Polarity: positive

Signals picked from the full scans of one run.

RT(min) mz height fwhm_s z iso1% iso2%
12.09 114.958 3.7e1 34 - - -
12.10 133.930 2.8e1 21 - - -
12.10 297.083 2.4e1 8 - - -
12.12 142.991 4.2e1 17 - - -
12.12 141.956 3.2e1 5 - - -
12.12 113.965 3.1e1 7 - - -
12.13 156.992 2.5e1 6 - - -
12.15 284.904 3.6e1 6 - - -
12.15 399.248 2.3e1 9 - - -
12.16 313.905 2.8e1 4 - - -
12.16 480.302 2.4e1 8 - - -
12.16 178.989 2.3e1 31 - - -
12.16 116.955 2.2e1 13 - - -
12.17 102.127 3.2e1 24 - - -
12.17 398.384 2.9e1 11 - - -
12.18 140.995 8.0e1 9 - - -
12.18 141.982 3.6e1 5 - - -
12.18 100.958 3.4e1 15 - - -
12.19 297.078 2.5e1 3 - - -
12.20 262.139 2.2e1 11 - - -
12.22 186.983 5.7e1 6 - - -
12.22 156.987 2.3e1 7 - - -
12.22 125.968 2.3e1 4 - - -
12.24 245.879 5.6e1 20 - - -
12.25 454.287 1.0e2 21 - - -
12.25 223.988 3.3e1 6 - - -
12.25 522.353 4.1e1 21 - - -
12.25 102.506 3.1e1 17 - - -
12.25 156.991 2.7e1 8 - - -
12.26 147.934 9.7e1 19 - - -
12.26 244.879 2.5e1 4 - - -
12.26 113.965 2.3e1 10 - - -
12.28 277.176 6.8e1 15 - - -
12.30 244.885 2.3e1 7 - - -
12.30 203.103 2.2e1 9 - - -
12.31 140.989 9.8e1 4 - - -
12.31 245.876 5.3e1 5 - - -
12.31 284.908 3.8e1 7 - - -
12.31 144.983 2.7e1 5 - - -
12.31 125.965 3.6e1 5 - - -
12.31 103.960 2.2e1 35 - - -
12.33 133.975 5.0e1 54 - - -
12.34 313.907 2.7e1 7 - - -
12.36 242.955 5.7e1 10 - - -
12.36 219.989 5.1e1 8 - - -
12.36 142.990 4.9e1 19 - - -
12.36 504.173 2.9e1 8 - - -
12.36 481.011 2.7e1 8 - - -
12.37 279.155 8.4e1 18 1 28 -
12.37 113.016 4.7e1 5 - - -
12.37 448.249 3.3e1 3 - - -
12.37 297.080 2.6e1 14 - - -
12.38 111.519 7.0e1 9 - - -
12.38 205.083 4.5e1 25 - - -
12.38 732.557 2.3e1 16 1 48 -
12.39 276.052 6.6e1 7 - - -
12.39 113.012 2.7e1 7 - - -
12.40 183.959 2.5e1 7 - - -
12.41 505.164 6.1e1 22 - - -
12.41 156.989 3.0e1 20 - - -
12.41 673.277 2.6e1 8 - - -
12.42 381.075 4.4e1 8 - - -
12.42 301.138 3.5e1 8 - - -
12.42 839.507 2.5e1 14 - - -
12.42 223.985 3.6e1 15 - - -
12.43 284.911 3.0e1 13 - - -
12.43 301.132 2.8e1 4 - - -
12.43 150.028 2.5e1 7 - - -
12.44 261.218 4.4e1 11 - - -
12.44 469.229 3.1e1 15 - - -
12.44 100.961 3.0e1 8 - - -
12.45 285.168 4.4e1 15 1 26 -
12.45 278.049 3.5e1 9 - - -
12.45 114.958 3.2e1 15 - - -
12.46 242.952 5.4e1 5 - - -
12.46 219.985 3.9e1 4 1 18 -
12.46 301.141 2.9e1 6 - - -
12.47 140.994 8.5e1 12 - - -
12.47 429.236 7.4e1 36 - - -
12.47 102.130 3.4e1 11 - - -
12.47 144.987 2.5e1 8 - - -
12.48 245.876 4.6e1 7 - - -
12.48 140.951 4.1e1 14 - - -
12.49 336.259 6.2e1 19 1 28 -
12.50 223.989 3.8e1 3 - - -
12.50 125.965 2.3e1 12 - - -
12.51 141.986 3.9e1 4 - - -
12.54 100.958 4.0e1 11 - - -
12.54 188.965 2.2e1 5 - - -
12.55 504.167 3.3e1 24 - - -
12.58 522.353 2.3e1 6 - - -
12.58 297.080 2.9e1 4 - - -
12.60 279.157 8.4e1 5 1 29 -
12.60 448.247 2.8e1 10 - - -
12.60 391.278 2.5e1 8 - - -
12.60 613.467 2.4e1 6 - - -
12.60 839.495 2.2e1 8 - - -
12.61 140.992 9.8e1 8 - - -
12.62 278.047 3.9e1 10 - - -
12.63 244.883 2.5e1 16 - - -
